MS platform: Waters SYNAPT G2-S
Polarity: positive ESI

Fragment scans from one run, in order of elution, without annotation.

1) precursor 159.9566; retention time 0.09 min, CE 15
113.9645|298
123.9999|381
128.3941|319
148.0703|999

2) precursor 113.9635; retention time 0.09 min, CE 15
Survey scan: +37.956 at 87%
114.0656|999

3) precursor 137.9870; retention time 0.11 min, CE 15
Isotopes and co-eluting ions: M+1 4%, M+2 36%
100.5696|598
103.5169|999
104.4160|883
105.2151|581
111.5730|535
116.1726|883
124.2295|651
125.5727|581
131.1608|744
132.6138|419

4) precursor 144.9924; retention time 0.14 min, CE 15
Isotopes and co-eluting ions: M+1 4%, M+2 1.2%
102.9551|804
108.0451|999
112.9531|609
121.0270|341
130.8692|804

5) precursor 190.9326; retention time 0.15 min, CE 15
105.9594|229
107.0497|229
114.9570|194
115.9660|999
125.9594|204
132.9014|364
138.0643|250
150.9160|270

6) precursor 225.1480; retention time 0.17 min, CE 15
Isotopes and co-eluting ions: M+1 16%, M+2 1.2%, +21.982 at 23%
129.0689|223
132.9029|999
134.0978|210
146.9147|235
148.9220|261
149.9057|935
167.9189|356
181.0585|267
207.9431|299
225.1483|621

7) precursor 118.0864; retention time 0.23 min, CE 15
118.0872|999

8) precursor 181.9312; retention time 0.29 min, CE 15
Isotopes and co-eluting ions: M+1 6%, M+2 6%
113.9674|999
155.1146|932
161.1636|566
172.8642|833
174.9359|699

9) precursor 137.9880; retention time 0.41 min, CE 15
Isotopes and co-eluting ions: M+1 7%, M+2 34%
118.9193|999

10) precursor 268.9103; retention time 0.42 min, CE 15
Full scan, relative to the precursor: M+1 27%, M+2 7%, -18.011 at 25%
132.9043|999
132.9080|326
148.9207|781
149.9074|356
166.9379|356
210.8767|404
210.8824|568
228.8909|777
241.2242|367
248.1992|507

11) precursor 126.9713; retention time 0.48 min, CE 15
117.0699|999

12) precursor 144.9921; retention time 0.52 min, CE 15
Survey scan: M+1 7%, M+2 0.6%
101.0212|344
122.8479|999
128.0518|241
129.0440|362
132.0792|258
132.9198|413
143.0547|258

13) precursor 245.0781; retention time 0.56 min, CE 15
100.9769|438
110.9591|690
113.9255|180
140.9700|376
141.9203|167
148.9453|167
154.9351|165
166.0413|162
184.9586|999
184.9635|635

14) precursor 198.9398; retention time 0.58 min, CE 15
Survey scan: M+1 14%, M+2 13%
103.0592|578
106.0173|265
109.9623|337
114.9547|361
126.1091|397
136.0360|325
140.9168|999
155.9349|229
158.9260|241
159.9925|241

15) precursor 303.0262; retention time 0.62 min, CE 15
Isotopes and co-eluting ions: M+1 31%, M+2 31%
164.9203|999
170.1272|42
176.8857|64

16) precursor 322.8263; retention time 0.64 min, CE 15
107.0872|263
164.9290|753
180.8946|999
180.9037|969
196.8676|648
196.8761|255
202.8850|467
234.2001|324
304.8342|370
314.9396|271

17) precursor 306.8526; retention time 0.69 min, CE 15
134.0184|999
136.0486|496
152.0136|305
175.8857|282
176.0379|811
177.0278|175
217.0685|191
221.0829|198
225.1275|175
245.1061|290

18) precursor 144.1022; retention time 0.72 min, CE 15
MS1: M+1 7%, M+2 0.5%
102.0551|18
144.1019|999

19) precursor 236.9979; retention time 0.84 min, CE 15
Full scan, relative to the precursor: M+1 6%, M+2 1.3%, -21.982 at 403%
118.9215|641
120.0460|481
124.0876|491
132.0604|555
168.1038|999
177.0650|517
192.1018|715
196.0938|982
196.1011|685
220.0435|728

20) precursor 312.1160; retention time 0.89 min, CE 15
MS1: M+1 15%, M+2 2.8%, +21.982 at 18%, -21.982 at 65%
108.0431|356
138.0537|232
156.0095|232
156.0716|306
156.0769|999
213.0457|328
213.0548|884
267.1873|178
295.0902|227
312.1148|820

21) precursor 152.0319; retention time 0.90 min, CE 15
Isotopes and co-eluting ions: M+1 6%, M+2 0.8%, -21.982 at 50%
108.0749|466
110.0705|422
113.0577|355
126.0445|999
136.0378|755
137.0607|444
147.8470|532

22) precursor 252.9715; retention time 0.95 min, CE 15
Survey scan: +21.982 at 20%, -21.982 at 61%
118.0574|233
133.0725|242
150.0529|270
153.0863|281
162.0786|562
163.0620|491
164.0708|456
192.0997|388
194.1380|252
210.1136|999

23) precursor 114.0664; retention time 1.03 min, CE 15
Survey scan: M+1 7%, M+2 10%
114.0685|999

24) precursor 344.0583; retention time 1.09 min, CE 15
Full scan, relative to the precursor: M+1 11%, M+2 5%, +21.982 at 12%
173.0935|693
175.0514|657
182.9948|711
215.0118|889
215.0208|999
238.0006|948
240.1544|675
267.9814|638
279.8180|930
322.1128|711

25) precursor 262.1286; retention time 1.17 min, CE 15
119.0496|395
123.0446|522
123.0498|282
134.0723|266
136.0762|999
144.1024|259
150.0597|281
151.0757|426
202.1253|395
209.0908|274

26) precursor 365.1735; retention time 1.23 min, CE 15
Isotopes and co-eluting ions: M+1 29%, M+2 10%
110.9740|236
148.0435|290
150.9146|283
168.9198|257
185.0805|351
191.0943|297
226.7738|290
250.0525|223
356.2571|223
365.1758|999

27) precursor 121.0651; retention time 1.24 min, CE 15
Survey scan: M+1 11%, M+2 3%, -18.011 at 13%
103.0529|999

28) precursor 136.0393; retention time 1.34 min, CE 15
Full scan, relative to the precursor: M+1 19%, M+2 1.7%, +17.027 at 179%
110.0322|927
113.8454|217
117.0641|362
119.0350|999
119.0497|217
122.0221|319

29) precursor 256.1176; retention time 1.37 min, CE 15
109.1165|531
113.0201|730
121.0256|999
136.9342|739
170.9983|480
175.0067|389
204.1238|389
215.9368|389
240.0855|467
242.2232|467

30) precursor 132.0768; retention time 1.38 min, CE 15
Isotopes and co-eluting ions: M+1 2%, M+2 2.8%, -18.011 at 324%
104.0583|999
119.0362|608
